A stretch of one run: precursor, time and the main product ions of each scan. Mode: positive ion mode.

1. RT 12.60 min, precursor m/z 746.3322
msms = [(744.818, 382), (606.557, 434), (605.554, 417), (472.907, 388), (404.918, 697), (336.934, 999), (307.151, 371), (270.980, 777), (235.133, 371), (226.955, 896), (200.953, 588), (197.094, 371), (184.075, 480), (164.011, 582)]

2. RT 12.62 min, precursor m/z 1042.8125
msms = [(908.509, 336), (901.612, 264), (865.264, 336), (822.542, 293), (770.856, 336), (702.866, 336), (634.883, 999), (630.908, 259), (566.903, 538), (498.902, 663), (430.910, 346), (336.933, 274), (294.940, 250), (226.958, 428)]

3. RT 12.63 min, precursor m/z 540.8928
msms = [(522.512, 103), (420.851, 105), (270.981, 204), (265.965, 180), (265.109, 103), (241.276, 119), (226.953, 190), (200.956, 999), (198.014, 121), (158.969, 248), (135.003, 238), (134.019, 113), (130.988, 105), (129.987, 246)]

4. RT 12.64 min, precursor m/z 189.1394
msms = [(189.138, 748), (175.109, 202), (159.097, 287), (158.086, 229), (150.130, 282), (149.122, 475), (148.110, 224), (146.099, 229), (145.093, 246), (144.083, 224), (136.103, 287), (135.103, 475), (134.098, 999), (106.906, 291)]

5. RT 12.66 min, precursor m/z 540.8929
msms = [(538.394, 158), (521.575, 167), (436.485, 180), (402.860, 154), (282.284, 170), (226.955, 243), (202.994, 154), (201.960, 164), (200.953, 999), (197.981, 287), (158.967, 202), (135.025, 154), (135.002, 822), (129.987, 173)]

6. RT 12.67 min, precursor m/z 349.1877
msms = [(349.187, 999), (213.010, 321)]

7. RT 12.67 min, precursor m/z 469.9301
msms = [(467.512, 401), (436.497, 279), (408.235, 353), (399.201, 537), (315.198, 272), (267.148, 503), (200.954, 999), (198.961, 387), (189.135, 455), (172.116, 306), (158.963, 578), (132.968, 374), (129.990, 517), (123.042, 292)]

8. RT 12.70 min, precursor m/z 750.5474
msms = [(750.542, 999), (709.386, 337), (707.497, 762), (610.525, 368), (608.559, 463), (606.566, 384), (488.872, 337), (443.834, 342), (417.930, 326), (333.315, 310), (309.314, 331), (270.983, 505), (226.958, 715), (164.011, 925)]

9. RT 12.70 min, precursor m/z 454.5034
msms = [(454.500, 999), (452.128, 247), (447.299, 181), (436.522, 171), (306.074, 171), (301.143, 185), (286.318, 307), (282.318, 178), (258.285, 171), (255.289, 175), (254.289, 188), (244.262, 181), (226.252, 201), (171.009, 208)]

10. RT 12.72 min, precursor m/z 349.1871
msms = [(349.185, 999), (347.362, 352), (347.202, 374), (329.190, 165), (305.149, 309), (218.050, 381), (213.255, 331), (149.968, 43)]

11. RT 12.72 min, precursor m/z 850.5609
msms = [(783.567, 618), (782.568, 999), (692.829, 221), (649.250, 202), (504.898, 211), (430.898, 234), (378.902, 270), (375.944, 280), (362.926, 215), (265.962, 205), (226.952, 244), (200.953, 218), (158.964, 319), (135.000, 202)]

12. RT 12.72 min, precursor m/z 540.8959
msms = [(382.274, 138), (380.906, 141), (282.314, 168), (270.983, 146), (269.296, 138), (255.057, 163), (226.952, 290), (200.954, 999), (197.976, 276), (158.962, 251), (136.008, 152), (135.001, 323), (130.997, 163), (129.987, 455)]

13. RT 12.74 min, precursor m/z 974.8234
msms = [(954.747, 352), (702.878, 440), (634.884, 379), (632.635, 343), (631.627, 647), (630.628, 907), (624.844, 304), (612.602, 308), (570.857, 334), (566.900, 832), (498.905, 916), (430.917, 669), (362.929, 898), (226.956, 999)]

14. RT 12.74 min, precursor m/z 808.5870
msms = [(808.585, 999), (749.530, 176), (469.933, 181), (431.919, 181), (430.913, 225), (401.940, 181), (378.896, 217), (362.930, 261), (336.935, 228), (265.964, 350), (226.951, 572), (208.002, 235), (158.965, 261), (150.128, 513)]

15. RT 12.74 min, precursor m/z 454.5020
msms = [(454.503, 999), (436.487, 194), (385.155, 173), (344.139, 208), (324.354, 176), (300.053, 155), (258.284, 374), (254.286, 374), (230.248, 194), (226.255, 522), (199.226, 176), (184.211, 208), (140.902, 268), (135.021, 219)]

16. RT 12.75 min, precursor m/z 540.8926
msms = [(538.601, 193), (520.585, 129), (454.221, 125), (282.307, 157), (271.118, 148), (271.023, 134), (230.933, 245), (226.958, 181), (201.954, 134), (200.953, 999), (176.061, 120), (158.966, 226), (135.004, 254), (129.988, 444)]

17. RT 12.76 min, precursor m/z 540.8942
msms = [(469.239, 175), (380.859, 185), (337.083, 188), (270.975, 233), (265.962, 209), (226.957, 414), (208.935, 178), (201.223, 171), (200.952, 999), (158.964, 366), (151.136, 205), (135.008, 219), (129.989, 370), (90.977, 212)]

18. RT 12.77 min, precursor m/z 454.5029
msms = [(454.501, 999), (452.248, 155), (418.182, 152), (339.260, 205), (254.284, 226), (234.124, 158), (231.252, 181), (230.253, 178), (227.263, 164), (226.963, 220), (226.256, 247), (198.227, 166), (187.041, 164), (182.193, 184)]

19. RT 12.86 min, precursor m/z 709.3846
msms = [(709.383, 954), (663.457, 470), (644.548, 537), (643.529, 567), (556.860, 485), (448.959, 432), (430.916, 999), (362.932, 544), (329.247, 500), (298.026, 500), (297.950, 500), (271.987, 522), (265.965, 462), (226.950, 775)]

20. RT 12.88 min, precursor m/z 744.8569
msms = [(709.385, 659), (605.557, 999), (542.368, 350), (474.946, 401), (472.908, 837), (430.922, 385), (406.958, 583), (404.921, 385), (401.944, 538), (362.931, 857), (336.933, 573), (265.974, 720), (226.952, 629), (135.000, 320)]

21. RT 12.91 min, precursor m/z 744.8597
msms = [(606.576, 516), (605.550, 698), (566.899, 462), (474.946, 478), (472.903, 639), (469.929, 510), (447.910, 440), (430.916, 505), (404.914, 585), (401.943, 644), (362.934, 489), (336.929, 457), (294.942, 489), (226.951, 999)]

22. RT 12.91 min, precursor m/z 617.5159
msms = [(617.512, 999), (603.537, 312), (585.404, 306), (368.899, 293), (300.915, 350), (298.925, 412), (287.953, 443), (243.966, 418), (242.939, 343), (226.957, 643), (218.924, 331), (147.005, 368), (135.004, 356), (122.930, 306)]

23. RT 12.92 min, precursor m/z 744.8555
msms = [(742.575, 514), (741.411, 320), (676.866, 330), (605.553, 551), (540.910, 485), (498.911, 415), (474.934, 325), (472.907, 999), (430.910, 636), (406.951, 659), (404.921, 787), (308.293, 335), (226.953, 923), (195.004, 311)]

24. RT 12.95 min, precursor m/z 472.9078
msms = [(471.333, 403), (368.219, 263), (298.923, 220), (270.987, 267), (270.024, 277), (268.134, 324), (262.910, 220), (226.950, 220), (221.974, 230), (200.953, 999), (158.971, 314), (135.005, 647), (132.985, 281), (129.988, 530)]

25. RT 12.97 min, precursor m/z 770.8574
msms = [(768.549, 103), (725.524, 96), (627.540, 84), (430.916, 325), (362.930, 445), (296.955, 89), (294.942, 251), (227.961, 93), (226.953, 999), (195.003, 169), (184.076, 195), (164.011, 214), (158.963, 211), (106.954, 91)]

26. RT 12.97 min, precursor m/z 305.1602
msms = [(305.159, 999), (303.205, 191), (291.180, 145), (290.172, 200), (276.175, 89), (212.239, 825), (91.056, 238)]

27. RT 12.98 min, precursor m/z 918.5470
msms = [(915.839, 265), (838.838, 270), (784.600, 290), (784.553, 261), (783.582, 661), (782.569, 999), (723.511, 328), (714.781, 285), (638.856, 256), (304.978, 309), (294.937, 294), (226.952, 825), (200.949, 265), (151.128, 285)]

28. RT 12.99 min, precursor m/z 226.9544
msms = [(211.121, 629), (210.119, 370), (209.123, 564), (202.028, 370), (198.132, 601), (183.099, 462), (182.088, 370), (168.082, 703), (166.064, 370), (165.148, 416), (128.145, 647), (119.094, 592), (119.070, 204), (90.979, 999)]

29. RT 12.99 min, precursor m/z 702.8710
msms = [(572.855, 35), (430.920, 64), (363.929, 36), (362.929, 340), (339.295, 48), (295.947, 51), (294.940, 116), (257.082, 34), (226.954, 999), (158.965, 33), (129.988, 30), (125.095, 34)]

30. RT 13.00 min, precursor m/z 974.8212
msms = [(955.739, 220), (783.587, 304), (702.871, 318), (634.879, 472), (631.623, 227), (630.614, 446), (613.631, 212), (566.894, 432), (498.905, 527), (430.917, 999), (362.937, 252), (264.995, 260), (258.965, 230), (158.965, 435)]

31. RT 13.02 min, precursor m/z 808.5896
msms = [(808.593, 999), (806.656, 659), (806.585, 277), (782.583, 245), (749.511, 265), (540.895, 183), (498.903, 308), (401.949, 183), (270.977, 205), (242.925, 191), (226.953, 203), (158.967, 274), (150.125, 191), (135.106, 185)]

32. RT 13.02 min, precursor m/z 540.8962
msms = [(499.288, 70), (498.279, 64), (480.314, 69), (463.253, 83), (271.985, 92), (265.960, 88), (226.953, 144), (200.953, 999), (158.965, 106), (150.146, 69), (147.002, 91), (135.006, 288), (132.989, 85), (129.993, 104)]

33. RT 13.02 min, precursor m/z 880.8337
msms = [(809.606, 428), (808.606, 327), (783.591, 285), (608.890, 372), (540.898, 293), (473.905, 289), (472.907, 571), (469.937, 999), (430.922, 357), (308.062, 319), (226.954, 627), (200.977, 289), (200.955, 376), (158.968, 330)]

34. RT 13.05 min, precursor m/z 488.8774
msms = [(487.377, 270), (385.186, 275), (251.128, 275), (249.154, 296), (241.916, 301), (240.923, 328), (230.931, 428), (226.955, 629), (216.921, 999), (200.952, 375), (159.976, 333), (158.965, 529), (157.082, 328), (132.966, 291)]

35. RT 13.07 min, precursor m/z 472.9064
msms = [(471.261, 217), (400.893, 226), (275.867, 280), (265.958, 212), (239.243, 240), (226.952, 289), (200.958, 529), (198.959, 226), (158.963, 249), (135.004, 999), (132.989, 249), (129.988, 285), (121.066, 212), (106.947, 221)]

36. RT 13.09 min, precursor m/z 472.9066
msms = [(471.336, 165), (330.896, 165), (308.922, 188), (278.143, 230), (246.950, 157), (201.966, 191), (200.957, 999), (197.976, 207), (162.055, 245), (158.966, 256), (146.983, 241), (142.941, 237), (132.991, 180), (123.044, 153)]

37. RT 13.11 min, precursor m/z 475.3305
msms = [(475.330, 999), (473.342, 69), (428.320, 53), (363.055, 48), (362.865, 49), (330.936, 47), (298.913, 53), (298.180, 51), (272.925, 49), (251.090, 63), (226.956, 47), (200.954, 165), (158.967, 110), (134.019, 46)]

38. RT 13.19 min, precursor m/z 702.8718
msms = [(430.919, 70), (362.930, 227), (294.942, 107), (226.954, 999), (184.076, 36), (158.966, 102)]

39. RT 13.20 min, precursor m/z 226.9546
msms = [(225.137, 800), (212.131, 800), (183.094, 716), (182.083, 516), (142.157, 983), (133.078, 749), (114.958, 999), (98.970, 816), (90.975, 866)]

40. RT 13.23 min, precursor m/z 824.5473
msms = [(808.589, 255), (782.560, 377), (758.558, 300), (757.568, 364), (756.554, 999), (754.588, 252), (486.870, 373), (418.884, 310), (378.052, 233), (288.918, 338), (226.952, 507), (185.080, 207), (184.074, 341), (158.962, 332)]

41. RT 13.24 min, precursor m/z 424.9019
msms = [(343.246, 330), (337.205, 470), (330.911, 325), (323.241, 340), (319.195, 359), (307.259, 306), (284.898, 344), (272.969, 296), (258.893, 335), (250.942, 485), (220.935, 999), (214.917, 625), (188.919, 422), (163.014, 475)]

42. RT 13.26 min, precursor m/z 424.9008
msms = [(365.250, 362), (363.224, 390), (345.217, 358), (342.247, 386), (339.219, 418), (337.209, 432), (321.203, 455), (232.928, 929), (220.936, 441), (214.921, 999), (188.917, 539), (184.077, 455), (163.015, 455), (125.000, 688)]

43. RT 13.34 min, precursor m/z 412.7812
msms = [(384.874, 290), (379.877, 290), (370.885, 490), (366.876, 293), (357.232, 642), (348.227, 301), (345.208, 561), (339.226, 999), (338.216, 420), (337.205, 821), (332.027, 301), (322.218, 438), (321.211, 523), (316.191, 316)]

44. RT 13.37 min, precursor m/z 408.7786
msms = [(388.893, 379), (386.864, 406), (381.403, 406), (352.870, 511), (346.869, 384), (337.902, 412), (337.203, 423), (331.222, 895), (323.217, 659), (313.210, 895), (295.199, 999), (292.925, 406), (250.943, 543), (214.920, 494)]

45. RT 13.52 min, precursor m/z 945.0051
msms = [(945.001, 712), (836.454, 863), (829.693, 954), (783.608, 909), (771.980, 697), (767.066, 681), (758.645, 651), (739.153, 787), (728.774, 651), (689.741, 727), (685.681, 697), (665.214, 681), (384.230, 697), (298.885, 999)]

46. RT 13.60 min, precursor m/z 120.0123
msms = [(106.068, 999)]

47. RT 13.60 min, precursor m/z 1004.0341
msms = [(945.984, 214), (945.013, 400), (944.998, 531), (944.007, 999), (922.038, 324), (868.176, 331), (858.236, 386), (856.598, 248), (849.727, 455), (831.695, 420), (829.435, 200), (730.763, 193), (489.984, 289), (355.349, 227)]

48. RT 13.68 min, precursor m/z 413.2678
msms = [(371.884, 263), (370.885, 999), (356.873, 366), (352.875, 598), (335.889, 263), (334.861, 515), (330.842, 291), (329.981, 291), (329.829, 307), (317.851, 303), (316.847, 547), (310.920, 307), (301.914, 283), (292.910, 381)]

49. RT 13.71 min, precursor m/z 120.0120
msms = [(107.139, 172), (107.089, 646), (106.066, 999)]

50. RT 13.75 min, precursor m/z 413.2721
msms = [(388.876, 322), (376.854, 327), (370.886, 895), (368.893, 459), (352.874, 549), (350.879, 967), (334.865, 595), (332.873, 418), (316.857, 844), (314.854, 368), (310.922, 999), (292.914, 427), (274.897, 377), (256.891, 500)]

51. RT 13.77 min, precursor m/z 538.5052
msms = [(507.502, 776), (498.493, 999), (489.518, 333), (480.487, 442), (477.814, 338), (475.837, 314), (465.809, 290), (463.463, 290), (451.499, 585), (442.498, 619), (436.319, 371), (424.678, 400), (417.186, 304), (395.485, 951)]

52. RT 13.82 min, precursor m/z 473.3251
msms = [(473.325, 999), (456.314, 351), (447.855, 351), (413.297, 345), (406.355, 369), (390.403, 399), (389.845, 369), (364.938, 470), (364.866, 345), (356.828, 410), (344.379, 375), (338.867, 357), (337.898, 375), (306.064, 458)]

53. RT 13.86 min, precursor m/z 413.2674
msms = [(370.889, 999), (368.887, 576), (365.859, 478), (360.344, 402), (350.879, 815), (339.895, 407), (338.865, 413), (332.878, 565), (329.883, 434), (316.854, 700), (314.856, 456), (299.908, 467), (292.906, 505), (274.888, 521)]

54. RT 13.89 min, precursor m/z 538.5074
msms = [(524.502, 289), (507.996, 302), (507.510, 833), (507.461, 544), (503.767, 268), (499.159, 293), (498.500, 999), (489.503, 553), (464.796, 276), (451.495, 803), (433.464, 276), (424.472, 315), (386.672, 298), (371.856, 293)]

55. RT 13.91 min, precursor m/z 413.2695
msms = [(388.899, 337), (372.878, 307), (371.881, 475), (370.886, 999), (368.895, 273), (356.870, 273), (350.877, 569), (334.864, 569), (332.869, 599), (316.850, 457), (314.867, 430), (310.915, 288), (296.170, 273), (274.896, 322)]

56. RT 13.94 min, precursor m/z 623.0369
msms = [(623.040, 999), (609.738, 286), (562.798, 262), (558.020, 286), (540.008, 367), (538.805, 266), (529.780, 246), (489.707, 238), (479.822, 310), (477.999, 266), (470.870, 290), (447.817, 262), (415.975, 258), (361.377, 242)]

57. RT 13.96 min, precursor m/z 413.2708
msms = [(372.886, 627), (371.890, 809), (370.884, 999), (352.875, 576), (350.873, 642), (335.853, 620), (334.865, 780), (332.874, 656), (316.848, 700), (314.856, 729), (310.918, 671), (306.081, 532), (292.907, 663), (256.883, 539)]

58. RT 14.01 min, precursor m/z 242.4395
msms = [(230.926, 533), (221.923, 511), (203.916, 451), (200.952, 563), (199.999, 481), (195.908, 571), (177.902, 496), (168.905, 999), (168.057, 518), (162.974, 511), (134.941, 466), (125.122, 443), (116.943, 511), (97.069, 481)]

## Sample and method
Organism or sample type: Homo sapiens
Acquired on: maXis
Extract: ethyl acetate then methanol
Material: sputum
Clinical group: cystic fibrosis
Method: Bruker maXis qTOF, positive mode, LC-MS/MS
Title: CF Sputum Samples Exacerbation Longitudinal
Tags: cystic fibrosis, sputum
